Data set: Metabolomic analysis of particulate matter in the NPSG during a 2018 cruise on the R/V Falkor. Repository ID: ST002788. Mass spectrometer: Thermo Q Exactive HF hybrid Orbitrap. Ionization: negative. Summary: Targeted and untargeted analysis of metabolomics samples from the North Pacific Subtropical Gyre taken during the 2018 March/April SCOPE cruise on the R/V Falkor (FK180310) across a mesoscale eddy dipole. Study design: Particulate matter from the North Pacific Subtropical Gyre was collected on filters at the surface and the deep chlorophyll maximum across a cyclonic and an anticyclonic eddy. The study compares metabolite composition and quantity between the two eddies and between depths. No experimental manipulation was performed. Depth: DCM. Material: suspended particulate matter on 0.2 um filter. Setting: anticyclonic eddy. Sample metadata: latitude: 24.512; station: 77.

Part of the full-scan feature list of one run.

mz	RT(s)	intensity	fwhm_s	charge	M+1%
61.009	67	1.9e5	36	-	-
161.045	68	9.3e4	9	-	-
137.035	69	8.5e4	5	-	-
359.171	70	1.3e5	6	-	-
315.182	70	9.9e4	11	-	-
249.098	70	9.4e4	31	-	-
123.901	71	1.9e5	25	-	-
60.957	72	2.3e5	7	-	-
168.004	72	1.8e5	116	-	-
301.166	72	1.4e5	47	-	-
61.006	72	1.2e5	8	-	-
433.245	72	1.1e5	17	-	-
151.039	73	9.8e4	9	-	-
227.357	73	1.8e5	14	-	-
60.974	73	1.6e5	9	-	-
349.187	73	1.3e5	8	-	-
117.055	73	1.2e5	8	-	-
146.071	74	1.1e5	7	-	-
60.979	75	1.7e5	11	-	-
157.015	75	1.1e5	5	-	-
114.935	76	5.0e5	12	-	-
217.108	76	3.7e5	66	-	-
391.198	76	2.4e5	84	-	-
117.091	76	8.0e4	7	-	-
227.201	77	1.5e5	8	-	-
200.173	77	9.1e4	8	-	-
127.075	78	1.2e5	43	-	-
336.328	79	1.7e5	93	-	-
261.135	79	1.3e5	9	-	-
60.974	80	1.9e5	21	-	-
247.082	80	1.4e5	21	-	-
124.998	80	1.3e5	40	-	-
351.166	80	9.6e4	7	-	-
407.192	81	1.2e5	6	-	-
299.114	82	1.3e5	8	-	-
325.185	82	9.5e4	6	-	-
76.990	83	1.1e5	11	-	-
560.876	83	1.0e5	6	-	-
331.177	84	2.1e5	88	-	-
198.078	84	1.8e5	24	-	-
331.140	84	1.4e5	22	-	-
239.140	84	9.0e4	11	-	-
117.928	85	1.5e5	43	-	-
78.918	85	1.5e5	29	-	-
114.935	85	4.6e5	6	-	-
60.979	85	1.8e5	15	-	-
64.000	85	1.4e5	16	-	-
84.008	86	1.7e5	31	-	-
311.169	86	1.2e5	14	-	-
206.075	86	1.1e5	11	-	-
213.073	86	8.9e4	6	-	-
375.166	87	1.0e5	10	-	-
61.007	88	1.1e5	7	-	-
96.008	88	1.1e5	13	-	-
92.024	89	5.4e5	6	-	-
65.997	89	4.9e5	7	-	-
68.013	89	4.6e5	5	-	-
134.035	89	4.2e5	6	-	-
148.051	89	4.1e5	5	-	-
121.051	89	3.9e5	5	-	-
150.066	89	3.9e5	8	-	-
136.051	89	3.9e5	9	-	-
122.035	89	3.7e5	3	-	-
81.045	89	3.6e5	6	-	-
171.067	89	3.5e5	14	-	-
111.055	89	3.4e5	8	-	-
131.035	89	3.4e5	14	-	-
133.051	89	3.3e5	12	-	-
110.035	89	3.1e5	9	-	-
138.066	89	3.1e5	8	-	-
108.056	89	2.8e5	6	-	-
186.078	89	2.7e5	18	-	-
163.062	89	2.6e5	17	-	-
147.066	89	2.6e5	9	-	-
99.019	89	2.5e5	6	-	-
96.056	89	2.3e5	8	-	-
114.019	89	2.1e5	37	-	-
162.067	89	1.9e5	12	-	-
108.019	89	1.7e5	7	-	-
93.008	89	1.3e5	14	-	-
134.071	89	1.1e5	22	-	-
205.108	89	1.1e5	12	-	-
161.045	89	1.1e5	14	-	-
225.113	89	8.7e4	10	-	-
389.182	90	1.8e5	41	-	-
293.125	91	1.5e5	25	-	-
213.113	91	9.9e4	6	-	-
200.173	91	9.7e4	7	-	-
167.071	91	9.3e4	6	-	-
229.108	92	2.7e5	79	-	-
123.044	92	1.2e5	5	-	-
61.010	92	1.0e5	4	-	-
117.055	92	9.4e4	14	-	-
236.096	93	2.0e5	6	-	-
349.187	93	1.5e5	49	-	-
60.870	94	5.2e5	8	-	-
293.176	94	3.0e5	15	-	-
96.984	94	9.8e4	6	-	-
227.352	95	2.2e5	40	-	-
61.009	96	1.9e5	41	-	-
255.124	96	9.3e4	7	-	-
361.188	96	9.1e4	9	-	-
151.039	96	8.0e4	9	-	-
171.138	96	3.3e5	14	-	-
229.144	96	2.2e5	68	-	-
334.159	96	1.0e5	10	-	-
61.027	97	2.7e5	19	-	-
301.130	97	1.6e5	63	-	-
99.019	97	1.3e5	6	-	-
153.091	98	8.3e4	7	-	-
363.166	99	1.9e5	115	-	-
290.133	99	1.1e5	9	-	-
114.935	100	5.7e5	14	-	-
173.118	100	1.3e5	7	-	-
449.240	100	1.1e5	16	-	-
211.097	100	8.4e4	6	-	-
124.051	101	2.4e5	6	-	-
241.144	101	1.1e5	19	-	-
239.140	101	1.1e5	6	-	-
117.055	101	1.1e5	6	-	-
122.060	101	7.2e4	6	-	-
169.086	102	1.7e5	61	-	-
199.134	102	1.5e5	39	-	-
321.156	102	1.2e5	9	-	-
374.257	102	1.1e5	5	-	-
177.091	102	1.0e5	7	-	-
215.165	103	1.8e5	40	-	-
257.140	103	1.7e5	108	-	-
345.156	103	1.4e5	6	-	-
203.056	103	1.3e5	7	-	-
76.990	103	1.2e5	18	-	-
283.119	103	1.2e5	6	-	-
201.113	104	2.6e5	51	-	-
61.027	104	2.3e5	20	-	-
60.974	104	1.9e5	13	-	-
255.124	104	1.1e5	6	-	-
227.202	105	1.3e5	19	-	-
163.076	106	8.7e4	14	-	-
185.118	108	1.4e5	33	-	-
139.075	108	1.2e5	14	-	-
153.091	108	1.0e5	6	-	-
96.984	108	7.5e4	9	-	-
329.161	108	1.5e5	82	-	-
325.185	108	1.0e5	18	-	-
129.091	109	4.3e5	9	-	-
159.102	109	1.4e5	8	-	-
119.034	109	1.3e5	22	-	-
205.159	109	1.1e5	17	-	-
60.870	110	5.0e5	12	-	-
123.901	110	2.1e5	20	-	-
247.082	110	1.1e5	7	-	-
124.998	111	1.3e5	24	-	-
229.072	111	1.1e5	24	-	-
130.040	112	4.4e5	4	-	-
131.035	112	3.8e5	6	-	-
118.040	112	3.4e5	5	-	-
146.071	112	1.6e5	28	-	-
78.918	112	1.6e5	20	-	-
255.088	112	1.0e5	7	-	-
321.156	112	1.0e5	11	-	-
82.029	113	5.6e5	6	-	-
82.040	113	5.5e5	8	-	-
134.035	113	4.7e5	10	-	-
105.045	113	4.6e5	6	-	-
65.013	113	4.6e5	13	-	-
111.055	113	4.1e5	6	-	-
65.997	113	3.8e5	14	-	-
124.051	113	2.9e5	5	-	-
95.024	113	2.4e5	11	-	-
138.066	113	2.2e5	12	-	-
66.009	113	1.9e5	9	-	-
99.019	113	1.9e5	8	-	-
125.035	113	1.8e5	14	-	-
289.166	113	1.7e5	12	-	-
96.008	113	1.5e5	9	-	-
183.102	113	1.4e5	16	-	-
213.113	113	1.2e5	22	-	-
403.197	113	1.2e5	9	-	-
114.935	114	6.0e5	7	-	-
361.187	114	1.1e5	8	-	-
219.175	115	4.1e5	474	-	-
207.012	115	3.3e5	7	-	-
107.024	115	2.4e5	7	-	-
228.160	115	2.2e5	7	-	-
277.166	115	1.7e5	26	-	-
145.086	115	1.5e5	15	-	-
178.843	116	6.0e5	6	-	-
237.124	116	3.6e5	41	-	-
241.108	116	2.3e5	59	-	-
180.840	117	4.2e5	6	-	-
178.839	117	2.3e5	6	-	-
68.013	118	4.4e5	13	-	-
186.078	118	2.2e5	11	-	-
293.125	118	2.0e5	7	-	-
560.876	118	1.8e5	40	-	-
431.229	118	1.6e5	7	-	-
231.124	118	1.5e5	45	-	-
239.140	118	1.2e5	21	-	-
283.119	118	1.1e5	13	-	-
200.173	118	9.6e4	22	-	-
